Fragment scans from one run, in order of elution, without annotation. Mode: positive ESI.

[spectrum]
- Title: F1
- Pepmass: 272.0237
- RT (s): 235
210.0198(100)|182.0200(47)
187.0015(27)|70.9561(21)
180.0569(20)|167.0704(19)
70.0645(19)|57.0718(15)
72.0863(13)|226.1764(7)
56.9479(6)|97.9698(5)

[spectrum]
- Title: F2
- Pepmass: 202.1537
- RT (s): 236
70.0680(100)|71.0484(16)
110.0968(11)|55.0594(6)
68.0474(4)|67.0556(4)
60.0579(4)|55.0537(2)

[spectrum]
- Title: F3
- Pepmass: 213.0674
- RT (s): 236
140.0498(100)|195.0555(61)
167.0569(56)|113.0397(15)
156.9602(2)|130.9948(2)

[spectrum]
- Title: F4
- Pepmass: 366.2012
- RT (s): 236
120.0805(100)|219.1513(60)
72.0825(19)|201.1304(18)
247.1492(11)|247.1380(4)
103.0547(3)|74.0655(3)
292.0822(3)|88.1119(2)
88.0778(2)|197.1282(2)
55.0605(2)|102.0592(2)
91.0542(2)|204.0184(1)
201.1050(1)|149.0063(1)

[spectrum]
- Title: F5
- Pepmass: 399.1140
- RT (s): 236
131.0016(100)|245.0758(62)
307.0670(45)|260.9558(45)
247.0476(44)|214.9464(41)
191.0266(33)|306.9963(21)
163.0608(20)|56.9669(18)
122.0533(18)|162.0612(5)
115.0812(4)

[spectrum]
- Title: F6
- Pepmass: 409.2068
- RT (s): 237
86.0965(100)|409.2061(87)
211.1051(80)|228.1290(74)
262.0721(46)|296.1186(46)
279.0923(44)|237.0889(44)
182.0802(39)|165.0541(31)
216.0646(30)|183.1096(25)
120.0842(22)|166.0849(16)
136.0719(14)|296.1325(14)
123.0397(14)|228.1415(12)
196.9417(11)|200.1403(6)
156.0736(5)|151.0407(5)

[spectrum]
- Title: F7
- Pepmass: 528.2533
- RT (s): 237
444.2162(100)|311.1765(64)
474.2234(56)|426.2087(51)
456.2277(32)|444.1921(32)
230.1322(27)|331.1375(25)
456.2012(25)|339.1719(21)
194.1185(18)|351.1680(17)
332.1737(17)|264.1334(15)
216.0401(14)|212.1333(14)
348.1214(13)|341.1940(13)
188.1147(13)|120.0826(13)
233.1613(11)|198.0852(10)

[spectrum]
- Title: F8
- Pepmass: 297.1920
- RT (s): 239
281.0527(100)|248.9858(58)
265.0182(48)|190.9974(27)
110.0690(20)|207.0326(18)
73.0492(11)|192.9834(11)
205.0157(8)|203.0078(8)
83.0631(8)|186.0802(5)
179.0008(5)|191.0072(4)
93.0478(4)|164.9898(4)
178.9650(4)|56.0518(4)
149.0217(3)|134.0946(2)
133.0145(2)|234.9740(2)

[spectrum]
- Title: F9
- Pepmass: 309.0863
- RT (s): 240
131.0002(100)|177.0046(74)
98.9752(25)|177.0441(19)
82.9821(18)|84.9592(13)
135.0397(5)|112.9893(5)
217.0390(5)|69.0668(4)
56.9642(2)|86.9776(2)
112.9983(2)

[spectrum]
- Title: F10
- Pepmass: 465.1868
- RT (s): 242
303.1288(100)|285.1257(73)
195.0932(59)|465.1891(58)
447.1736(40)|285.1070(29)
267.1074(19)|259.0457(10)
206.0805(9)|182.0816(9)
215.0735(7)|136.0786(6)
127.0362(4)

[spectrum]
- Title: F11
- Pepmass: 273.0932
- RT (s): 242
273.0939(100)|100.9281(43)
144.9939(31)|142.9833(31)
98.9712(26)|153.0394(21)
69.0721(14)|201.0979(12)
185.9927(12)

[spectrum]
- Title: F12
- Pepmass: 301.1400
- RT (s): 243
301.1397(100)|116.0722(22)
87.1018(18)|117.0723(16)
157.1370(12)|86.0989(12)
98.9735(11)|125.0589(9)
71.0692(5)|285.0497(3)
70.0657(3)|158.1452(2)

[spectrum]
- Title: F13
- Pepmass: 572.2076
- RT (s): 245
488.1710(100)|488.1482(84)
323.0860(60)|194.0423(34)
518.1741(33)|309.1124(29)
536.1747(28)|277.1292(27)
279.1014(25)|470.1480(23)
353.0994(23)|259.0990(23)
251.0924(21)|295.0812(21)
263.1069(19)|231.1075(19)
166.0586(19)|180.0618(19)
295.1066(18)|474.1889(17)
245.0743(17)|150.0558(16)

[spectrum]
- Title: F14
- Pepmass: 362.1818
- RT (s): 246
303.1331(100)|362.1795(97)
178.0847(25)|257.1280(20)
345.1436(20)|302.1537(19)
156.0631(18)|275.1353(16)
187.0904(13)|153.0611(13)
130.0668(12)|205.1049(12)
345.1621(11)|120.0805(8)
233.0971(8)|132.0844(8)
153.0659(8)|188.0665(7)
98.0584(7)|258.1180(6)
275.1486(6)|200.0926(5)

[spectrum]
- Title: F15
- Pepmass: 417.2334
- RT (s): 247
187.1075(100)|203.1389(52)
86.0981(49)|215.1023(48)
142.0846(19)|72.0831(14)
328.1895(13)|127.0869(11)
169.0958(9)|170.0798(5)
69.0719(4)|128.0691(3)
282.1775(3)|417.2326(3)
185.1642(2)|124.0793(2)
82.0665(2)|300.1936(2)
55.0555(2)|141.1055(2)
300.1472(2)|197.0964(1)

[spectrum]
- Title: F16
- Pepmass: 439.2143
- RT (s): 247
439.2149(100)|368.1716(19)
324.1796(19)|322.1758(15)
253.1424(9)|368.1965(5)
164.0597(4)|335.0533(3)
324.1967(3)|255.0981(2)

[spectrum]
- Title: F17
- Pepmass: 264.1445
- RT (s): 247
207.0329(100)|61.0128(33)
56.0511(23)|130.9971(21)
57.0537(14)|191.0055(10)
70.0685(4)|55.9362(3)

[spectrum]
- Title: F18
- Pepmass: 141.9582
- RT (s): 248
56.9437(100)|55.9351(83)
72.9366(46)|55.9415(30)
100.9319(16)|72.9300(14)
57.9339(12)|72.0828(5)

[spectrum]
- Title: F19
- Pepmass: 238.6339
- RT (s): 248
70.0670(100)|214.1306(43)
186.1312(22)|82.0631(13)
127.0910(13)|72.9383(12)
147.9821(10)|115.9525(9)
118.9148(7)|113.0698(7)
186.1406(7)|155.0826(6)
144.1183(6)|120.0835(5)
98.0597(5)|137.0615(4)
116.9607(4)|113.0786(3)
70.9627(3)|55.9363(2)
192.0636(2)|145.9641(2)

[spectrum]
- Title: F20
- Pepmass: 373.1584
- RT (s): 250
268.9903(100)|252.9678(89)
357.0711(57)|73.0499(47)
250.9841(44)|266.9996(31)
229.1253(25)|229.1539(25)
268.0032(24)|283.0439(17)
86.0993(14)|70.0727(14)
251.9581(13)|199.1762(12)
179.9708(11)|269.0173(10)
267.0217(10)|250.9634(10)
75.0480(8)|74.0484(7)
281.0525(7)|213.1026(6)

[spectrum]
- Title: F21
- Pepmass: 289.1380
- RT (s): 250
182.0820(100)|211.0871(71)
181.0759(24)|195.0916(24)
128.1064(19)|197.0700(18)
241.0955(15)|271.1127(15)
86.0944(14)|154.0627(14)
209.0801(12)|183.0894(12)
115.0574(10)|169.0737(9)
206.0796(8)|140.0502(8)
170.0941(6)|131.0058(6)
207.0986(6)|225.1113(6)
167.0676(6)|253.1029(6)

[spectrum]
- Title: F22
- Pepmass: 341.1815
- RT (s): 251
110.0705(100)|182.0922(94)
210.0857(55)|341.1828(37)
93.0482(17)|83.0621(14)
229.0451(10)|111.0561(10)
156.0774(9)|223.1535(7)
169.0816(6)|152.0618(6)
228.0968(6)|165.0741(6)
323.1578(5)|56.0503(4)
305.1369(3)|269.1630(3)
215.0156(3)|168.0582(2)
158.9073(2)|228.0810(2)

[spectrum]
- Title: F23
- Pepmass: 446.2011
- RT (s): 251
446.2058(100)|341.1538(42)
354.1256(37)|170.0643(26)
342.0119(24)|158.1007(21)
227.0676(20)|215.1346(19)
156.0834(16)|143.0723(16)
229.1554(15)|154.0755(12)
341.0156(12)|254.0637(10)
217.0920(5)|167.0521(4)

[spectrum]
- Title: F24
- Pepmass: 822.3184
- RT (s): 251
822.3250(100)|639.2532(41)
441.2087(36)|382.1351(22)
575.2327(14)|423.1918(12)
364.1306(7)|295.0877(6)
166.0459(5)

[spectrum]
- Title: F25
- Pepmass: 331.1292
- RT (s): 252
169.0760(100)|331.1292(37)
241.0963(13)|168.0679(9)
271.1121(2)|115.0559(2)
182.0837(2)|181.0756(2)
142.0662(2)|154.0645(1)

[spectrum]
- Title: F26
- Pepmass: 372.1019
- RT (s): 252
267.9977(100)|356.0718(53)
73.0477(47)|266.9958(46)
282.0557(30)|249.9914(24)
251.9668(23)|269.9754(17)
266.0117(15)|281.0511(13)
74.0484(12)|250.9765(9)
148.0669(8)|207.0263(7)
355.1180(6)|340.0114(6)
259.1125(5)|179.9621(4)
250.9591(4)|155.0778(4)
150.0554(4)|149.0474(4)

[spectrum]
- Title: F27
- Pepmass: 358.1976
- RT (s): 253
70.0665(100)|169.1323(94)
358.1940(52)|181.0969(43)
162.0748(36)|197.1257(36)
72.0859(16)|209.0918(14)
261.1621(14)|199.1034(13)
341.0967(9)|84.0484(8)
266.0278(7)|228.0926(6)
169.0732(6)|88.0383(5)
150.0583(5)|72.0914(4)
87.0470(3)|55.0557(2)

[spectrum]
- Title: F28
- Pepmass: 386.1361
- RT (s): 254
214.1407(100)|130.0665(58)
266.0727(54)|196.1276(46)
158.0958(42)|240.0681(34)
254.0894(21)|188.0712(18)
129.0715(15)|236.0719(14)
220.0788(13)|175.1192(12)
312.0909(8)|184.0996(6)
110.9762(5)

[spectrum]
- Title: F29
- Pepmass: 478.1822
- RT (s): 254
394.2259(100)|192.0597(96)
316.1338(93)|180.1006(78)
339.1247(78)|120.0751(70)
344.1172(59)|424.2416(55)
424.2605(55)|231.1144(48)
297.1968(46)|216.1126(39)
198.1119(37)|130.0667(30)
261.1452(26)|460.1854(23)
309.1273(19)|281.1421(18)
279.1720(18)|210.0868(15)
221.1346(12)|116.0726(11)

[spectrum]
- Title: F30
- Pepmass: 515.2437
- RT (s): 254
431.1938(100)|515.2430(41)
250.1326(39)|221.1352(35)
270.1599(26)|222.1327(20)
251.1394(20)|443.2021(14)
137.0829(10)|154.0685(8)
298.1476(8)|245.0967(7)
175.0650(6)|153.0655(6)
431.1514(5)|431.2231(5)
86.0918(2)

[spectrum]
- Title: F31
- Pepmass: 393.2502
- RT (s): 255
213.0820(100)|311.1827(87)
231.1094(75)|143.0671(66)
129.1005(65)|158.0997(41)
213.0969(36)|84.0837(30)
149.0266(27)|144.0767(26)
127.0365(25)|151.0293(13)
70.0620(9)|189.1273(8)
168.0787(7)

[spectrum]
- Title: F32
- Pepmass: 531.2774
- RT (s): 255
531.2742(100)|187.1053(80)
215.1021(75)|204.0914(70)
130.0541(56)|272.1590(31)
328.1863(31)|142.0895(27)
86.1015(26)|147.0803(23)
317.1743(20)|300.1870(20)
170.0472(15)|204.1054(11)
170.0533(10)|317.1926(7)
72.0815(3)

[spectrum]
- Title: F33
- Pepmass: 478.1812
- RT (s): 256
394.2178(100)|192.0662(57)
233.0941(55)|231.1095(55)
216.1273(46)|210.0849(41)
344.1151(35)|316.1419(28)
376.2223(27)|277.1504(26)
334.1379(26)|394.2470(25)
249.1561(25)|339.1315(23)
442.1692(20)|424.2407(19)
412.1456(19)|180.1071(17)
313.1217(17)|171.1603(16)
249.1668(15)|132.0800(14)

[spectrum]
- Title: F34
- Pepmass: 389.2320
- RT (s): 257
356.0562(100)|371.0909(89)
281.0580(51)|354.0855(50)
267.9950(35)|356.0863(34)
207.0317(31)|356.0765(30)
353.0983(27)|86.0989(26)
297.0593(25)|371.1027(21)
323.1978(19)|267.0000(17)
214.0584(16)|343.0721(13)
298.0550(12)|282.0443(12)
227.0972(11)|372.1144(10)
112.0425(8)|323.0684(6)

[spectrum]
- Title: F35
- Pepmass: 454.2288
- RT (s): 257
244.1299(100)|183.1073(45)
70.0673(33)|187.1005(30)
187.1111(30)|155.0812(28)
127.0823(25)|284.1613(9)
211.1139(8)|72.0900(5)

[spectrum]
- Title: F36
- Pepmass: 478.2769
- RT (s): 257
394.2144(100)|192.0677(88)
344.1219(73)|277.1569(58)
266.9919(54)|204.0806(50)
233.0955(47)|231.1128(47)
297.1887(45)|394.2410(43)
198.1185(43)|259.1080(42)
216.1166(39)|299.1671(38)
442.1457(37)|120.0803(34)
279.1767(29)|216.1292(26)
334.1660(24)|299.1952(23)
277.1443(22)|150.0948(21)

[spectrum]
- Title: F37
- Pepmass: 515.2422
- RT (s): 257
431.2018(100)|221.1307(31)
222.1309(22)|269.1526(17)
251.1431(9)|443.2110(9)
249.1213(9)|270.1640(7)
252.1427(7)|249.1087(7)
122.0594(7)|461.1880(6)
108.0454(6)|262.1142(5)
461.2168(3)|280.1408(2)

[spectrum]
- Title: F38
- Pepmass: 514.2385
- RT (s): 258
221.1284(100)|430.1972(62)
251.1357(49)|269.1515(44)
297.1483(20)|430.1626(19)
460.2086(18)|496.2180(17)
279.1350(16)|249.1315(14)
140.0737(13)|478.1915(13)
174.0750(11)|249.1157(11)
460.1967(10)|442.2018(10)
261.1227(10)|153.0669(10)
86.0997(10)|233.1275(10)
182.0845(9)|442.1901(8)

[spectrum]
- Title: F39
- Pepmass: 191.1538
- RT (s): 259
191.1530(100)|149.1054(30)
150.1059(10)|161.1111(9)
176.1263(8)|108.0777(4)
150.1228(4)|72.9390(4)
121.0767(3)|80.0529(2)
71.9289(2)|56.9631(2)
137.1052(1)|108.0652(1)
95.0638(1)

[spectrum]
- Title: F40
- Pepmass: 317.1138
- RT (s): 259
182.0837(100)|211.0849(90)
197.0664(56)|257.0961(25)
263.0747(19)|281.0832(19)
167.0593(18)|209.0744(18)
154.0639(16)|240.0884(15)
174.1326(15)|239.0824(12)
181.0815(10)|155.0723(9)
116.0652(9)|299.1089(8)
72.0869(7)|198.0811(7)
253.1055(6)|168.0719(6)
70.0665(6)|183.0882(5)

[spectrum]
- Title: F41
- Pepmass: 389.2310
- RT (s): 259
371.0934(100)|268.0043(50)
281.0537(38)|356.0809(31)
266.9976(25)|372.0963(21)
73.0511(19)|297.0521(19)
139.9815(18)|251.9675(14)
389.2341(13)|207.1068(12)
86.0996(12)|339.0571(12)
323.0608(12)|158.0714(11)
207.0510(9)|282.0539(7)
281.0681(7)|279.0424(7)
250.9553(7)|323.0781(6)

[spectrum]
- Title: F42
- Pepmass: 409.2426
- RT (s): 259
156.0808(100)|247.1070(67)
230.0817(41)|200.1390(31)
144.0789(25)|174.0896(24)
373.1751(22)|325.1584(18)
229.0959(17)|188.0641(16)
184.0762(14)|141.1024(14)
129.0683(13)|228.1299(13)
130.0639(12)|325.2004(12)
86.0951(11)|170.0571(11)
325.1774(11)|260.1142(11)
196.1236(11)|146.0550(10)

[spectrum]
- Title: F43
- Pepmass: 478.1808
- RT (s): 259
460.2065(100)|394.2277(89)
233.0922(40)|168.0677(40)
424.2342(38)|277.1596(36)
192.0694(34)|120.0786(31)
231.1238(28)|307.1604(27)
299.1622(27)|442.1881(26)
313.1277(22)|317.1593(17)
150.0925(15)|259.1216(15)
136.0817(15)|132.0798(14)
216.1261(14)|394.1738(12)
168.0623(12)|297.0545(11)

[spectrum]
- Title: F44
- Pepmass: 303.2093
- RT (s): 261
70.0664(100)|115.0883(60)
144.1017(58)|156.0687(57)
267.1731(42)|110.0667(38)
137.0590(36)|257.1835(33)
152.1049(32)|87.0987(31)
175.0357(27)|72.0828(26)
131.0487(23)|131.0002(23)
86.0941(21)|170.1194(20)
86.1006(19)|83.0628(19)
140.0657(18)|116.0687(17)
98.0927(15)|98.1095(15)

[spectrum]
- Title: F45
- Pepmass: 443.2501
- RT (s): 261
330.1742(100)|169.1387(50)
70.0644(38)|319.1349(29)
197.1166(23)|183.1520(22)
263.0667(20)|229.1286(12)
86.0999(11)|211.1389(9)
98.0613(8)

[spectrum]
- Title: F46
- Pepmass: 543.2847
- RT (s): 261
543.2770(100)|359.1916(52)
261.1521(40)|358.1898(29)
157.0970(27)|212.1435(22)
86.0986(20)|183.1386(17)
183.1510(12)|70.0684(8)
156.0727(8)|359.2229(6)
184.1609(4)|116.0702(3)
87.1042(3)

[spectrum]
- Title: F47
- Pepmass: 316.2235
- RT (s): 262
72.0827(100)|171.1470(73)
199.1413(20)|55.0572(15)
217.1557(12)|173.1257(11)
116.0675(4)|86.0967(4)
70.0678(3)|201.1219(2)
118.0894(2)|116.0761(2)
143.1470(2)|57.0608(2)
217.1770(2)|100.0789(1)
128.1023(1)|87.0576(1)

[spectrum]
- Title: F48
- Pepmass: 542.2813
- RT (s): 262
542.2811(100)|358.2005(58)
183.1483(27)|157.0966(13)
167.0795(11)|70.0656(11)
395.2383(9)|261.1487(9)
211.1468(8)|445.2425(7)
445.2132(6)|395.2180(4)
195.0715(3)|367.2445(3)
86.0918(2)|340.1635(2)
185.0984(1)|148.0617(1)

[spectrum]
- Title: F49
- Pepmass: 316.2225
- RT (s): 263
72.0827(100)|171.1495(70)
199.1451(18)|55.0581(16)
217.1550(15)|173.1277(7)
116.0710(4)|70.0659(2)
86.0961(2)|118.0850(2)
143.1531(2)|128.1134(2)
60.0469(1)|57.0606(1)
56.0518(1)|316.2247(1)

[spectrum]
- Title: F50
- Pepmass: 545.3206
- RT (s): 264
301.1401(100)|267.1683(69)
301.0926(24)|116.0693(23)
157.1394(16)|86.1000(15)
267.1497(10)|154.0765(9)
245.1931(7)|545.3153(5)
245.1765(5)|358.1006(3)
86.0952(3)|301.2104(3)
213.9843(2)

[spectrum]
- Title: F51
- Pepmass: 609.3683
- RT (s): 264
365.1701(100)|222.1345(74)
177.1143(66)|116.0716(58)
249.1218(55)|221.1288(52)
346.1734(51)|176.1039(49)
365.1817(44)|365.2276(44)
120.0739(40)|364.1738(35)
250.1269(29)|121.0839(25)
267.1733(23)|231.9993(21)
245.1883(18)|365.0961(18)
365.1116(18)|347.1914(17)
117.0772(15)|199.1066(13)

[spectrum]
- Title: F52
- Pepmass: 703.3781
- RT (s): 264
245.1849(100)|459.2094(59)
703.3868(51)|235.1011(29)
235.0838(28)|352.1755(20)
86.0962(20)|441.1861(13)
459.1647(10)|245.2071(10)
312.1487(8)|199.1793(7)
565.2607(4)|535.1331(4)
423.1832(3)|387.1742(3)
130.0528(3)|75.0563(3)
199.0678(2)

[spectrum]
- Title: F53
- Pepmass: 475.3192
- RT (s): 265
245.1836(100)|86.0976(69)
286.1401(42)|152.0623(30)
272.1360(24)|287.1370(16)
128.1073(15)|245.1256(15)
279.1463(13)|267.1646(11)
204.1463(11)|362.1714(11)
358.2081(11)|156.0798(9)
156.1010(9)|72.0821(8)
197.1290(8)|385.2036(7)
383.1539(7)|376.1995(7)
231.0847(7)|341.1982(7)

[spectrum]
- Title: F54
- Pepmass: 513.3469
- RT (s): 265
268.1677(100)|269.1690(98)
267.1667(74)|421.1664(38)
154.0787(29)|245.1806(23)
513.3522(16)|269.1341(16)
86.1007(9)|469.1770(5)
421.0636(5)|354.0819(4)
269.0728(4)

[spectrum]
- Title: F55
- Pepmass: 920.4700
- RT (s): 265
676.2879(100)|675.2894(46)
529.2300(17)|528.2196(17)
442.1949(14)|676.2422(13)
658.2573(13)|441.2020(12)
424.1773(10)|511.2160(10)
640.2719(9)|199.0702(9)
235.0995(9)|676.3234(9)
423.1730(8)|246.1806(7)
313.1529(7)|658.3049(6)
452.1861(4)|313.1829(4)
305.1185(4)|217.0809(4)

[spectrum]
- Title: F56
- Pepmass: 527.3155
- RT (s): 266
283.1357(100)|443.1997(67)
328.1393(51)|300.1385(37)
491.2073(32)|414.2219(28)
391.0882(27)|509.2306(27)
265.1200(22)|358.1352(20)
414.2424(19)|154.0538(17)
86.0962(17)|187.0980(16)
204.1290(15)|455.1588(15)
283.1691(14)|358.1632(13)
264.1187(11)|245.1918(11)
435.1963(11)|239.1393(11)

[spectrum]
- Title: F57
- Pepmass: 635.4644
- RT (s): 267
245.1904(100)|245.1780(38)
86.1038(27)|618.2049(16)
199.1861(12)|86.0949(12)
345.1877(8)

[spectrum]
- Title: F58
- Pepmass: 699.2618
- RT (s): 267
699.2535(100)|681.2542(10)
482.1827(6)|477.1754(6)
483.1982(3)

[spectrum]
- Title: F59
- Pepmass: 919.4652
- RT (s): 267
675.2836(100)|528.2244(28)
919.4736(23)|423.1845(21)
441.1967(14)|235.0986(9)
675.2394(6)|510.2121(6)
199.0668(5)|148.0541(4)
657.2955(4)|639.2541(3)
268.1001(2)|235.0900(2)
657.2773(2)|245.1885(1)

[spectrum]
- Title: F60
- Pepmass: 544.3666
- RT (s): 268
245.1879(100)|86.0978(40)
116.0708(35)|300.1928(34)
185.1340(14)|358.1689(11)
157.1360(10)|300.2023(8)
316.1195(8)|70.0703(8)
229.1651(7)|429.2012(5)
84.0520(3)|452.0709(2)
299.1004(2)

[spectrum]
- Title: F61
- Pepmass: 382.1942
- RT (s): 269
173.1264(100)|86.0980(37)
201.1238(27)|178.1419(27)
136.0752(24)|223.1625(19)
110.0720(17)|182.0792(16)
213.1233(11)|83.0626(10)
165.0560(7)|60.0454(4)
295.1910(3)|69.0745(3)
87.0504(2)

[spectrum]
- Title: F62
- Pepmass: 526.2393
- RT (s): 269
442.1970(100)|299.1407(40)
327.1322(36)|490.2152(25)
526.2373(23)|246.1199(19)
472.1945(13)|357.1447(12)
508.2361(10)|171.0662(10)
264.1199(10)|212.0971(9)
375.1725(9)|364.1698(9)
347.1724(9)|325.1395(8)
142.0833(7)|249.1319(7)
129.0677(7)|490.1907(7)
490.2354(7)|120.0797(7)

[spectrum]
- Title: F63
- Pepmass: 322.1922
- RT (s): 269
225.1238(100)|70.0657(14)
274.0971(9)|84.9548(8)
119.0531(6)|86.0952(5)
86.1027(5)

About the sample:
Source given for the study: vinegar
Mass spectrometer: Agilent 5977B,  TripleTOF5600
Material: commercial vinegar
Study: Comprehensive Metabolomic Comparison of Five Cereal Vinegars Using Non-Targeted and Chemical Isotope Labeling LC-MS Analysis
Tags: GC-MS, LC-MS
